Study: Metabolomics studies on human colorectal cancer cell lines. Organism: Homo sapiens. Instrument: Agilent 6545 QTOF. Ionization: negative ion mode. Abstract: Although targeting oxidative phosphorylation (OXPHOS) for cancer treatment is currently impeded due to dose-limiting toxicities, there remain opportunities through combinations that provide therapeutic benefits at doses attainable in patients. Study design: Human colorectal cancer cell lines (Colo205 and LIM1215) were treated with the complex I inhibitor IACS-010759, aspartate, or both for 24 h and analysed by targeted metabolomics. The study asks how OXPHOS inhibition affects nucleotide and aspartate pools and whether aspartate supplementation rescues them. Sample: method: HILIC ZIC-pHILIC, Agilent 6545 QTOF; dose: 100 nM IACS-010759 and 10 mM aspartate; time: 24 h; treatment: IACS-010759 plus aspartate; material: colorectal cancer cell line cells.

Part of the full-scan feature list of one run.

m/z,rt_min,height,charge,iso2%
283.283,6.72,6.1e3,-,-
342.047,6.72,2.5e3,-,-
444.995,6.74,6.1e3,-,-
108.997,6.76,2.7e3,-,-
998.014,6.76,2.2e3,-,-
255.252,6.77,5.5e3,-,-
434.122,6.77,4.7e3,-,-
764.555,6.77,2.2e3,-,-
494.993,6.79,6.6e3,-,-
135.985,6.81,6.9e3,-,-
293.196,6.81,4.1e3,-,-
247.459,6.82,5.4e3,-,-
997.013,6.83,1.0e4,-,-
325.046,6.84,2.9e3,-,-
606.849,6.85,3.8e3,-,-
195.004,6.86,5.4e3,-,-
108.020,6.86,3.5e3,-,-
233.039,6.88,3.9e3,-,-
364.893,6.88,3.0e3,-,-
157.050,6.88,2.8e3,-,-
244.985,6.90,1.0e4,-,-
603.985,6.90,3.1e3,-,-
294.982,6.91,7.8e3,-,-
295.002,6.91,4.3e3,-,-
100.961,6.91,2.7e3,-,-
434.099,6.92,8.7e3,-,-
247.463,6.92,5.8e3,-,-
90.021,6.92,4.6e3,-,-
111.000,6.92,4.5e3,-,-
436.109,6.92,3.6e3,-,-
430.996,6.92,2.3e3,-,-
438.964,6.92,2.3e3,-,-
344.999,6.93,6.3e3,-,-
380.998,6.93,3.5e3,-,-
240.160,6.93,3.0e3,-,-
180.989,6.94,1.0e4,-,-
130.992,6.94,8.2e3,-,-
544.992,6.94,5.7e3,-,-
181.006,6.94,5.3e3,-,-
419.079,6.94,3.3e3,-,-
994.935,6.94,2.7e3,-,-
416.111,6.95,7.6e3,-,-
245.004,6.95,5.6e3,-,-
599.156,6.95,4.3e3,-,-
265.150,6.95,2.7e3,-,-
444.995,6.96,5.9e3,-,-
139.999,6.96,2.7e3,-,-
312.171,6.98,4.0e3,-,-
326.187,6.99,4.2e3,-,-
131.007,7.00,4.6e3,-,-
604.849,7.00,4.2e3,-,-
96.009,7.01,3.0e3,-,-
391.093,7.01,3.0e3,-,-
141.924,7.02,4.0e3,-,-
764.553,7.02,2.3e3,-,-
430.973,7.03,4.3e3,-,-
331.000,7.03,3.6e3,-,-
329.114,7.03,3.3e3,-,-
416.111,7.04,6.9e3,-,-
281.002,7.04,6.1e3,-,-
293.196,7.04,4.2e3,-,-
111.013,7.04,2.4e3,-,-
311.188,7.05,8.6e3,-,-
444.995,7.05,6.4e3,-,-
262.988,7.05,3.9e3,-,-
297.152,7.08,7.2e3,1,-
247.455,7.08,5.7e3,-,-
340.202,7.08,2.6e3,-,-
488.962,7.08,2.5e3,-,-
165.000,7.09,4.4e3,-,-
373.103,7.09,3.1e3,-,-
245.917,7.09,2.3e3,-,-
988.013,7.09,2.3e3,-,-
434.122,7.10,4.0e3,-,-
828.990,7.10,3.3e3,-,-
199.006,7.10,3.2e3,-,-
220.936,7.10,3.2e3,-,-
341.040,7.10,2.3e3,-,-
352.097,7.11,1.0e4,-,-
325.204,7.11,8.2e3,-,-
471.966,7.11,8.2e3,-,-
198.971,7.11,5.4e3,-,-
339.220,7.11,5.0e3,-,-
68.996,7.11,2.7e3,-,-
380.905,7.11,2.6e3,-,-
90.010,7.12,9.2e3,-,-
164.984,7.12,7.9e3,-,-
122.967,7.12,4.7e3,-,-
242.961,7.12,3.8e3,-,-
372.098,7.12,3.4e3,-,-
197.957,7.12,3.4e3,-,-
807.591,7.12,2.9e3,-,-
189.047,7.12,2.4e3,-,-
122.981,7.12,2.3e3,-,-
764.542,7.12,2.3e3,-,-
164.004,7.12,2.2e3,-,-
987.011,7.13,8.4e3,-,-
258.921,7.13,7.4e3,-,-
394.998,7.13,6.0e3,-,-
144.992,7.13,4.3e3,-,-
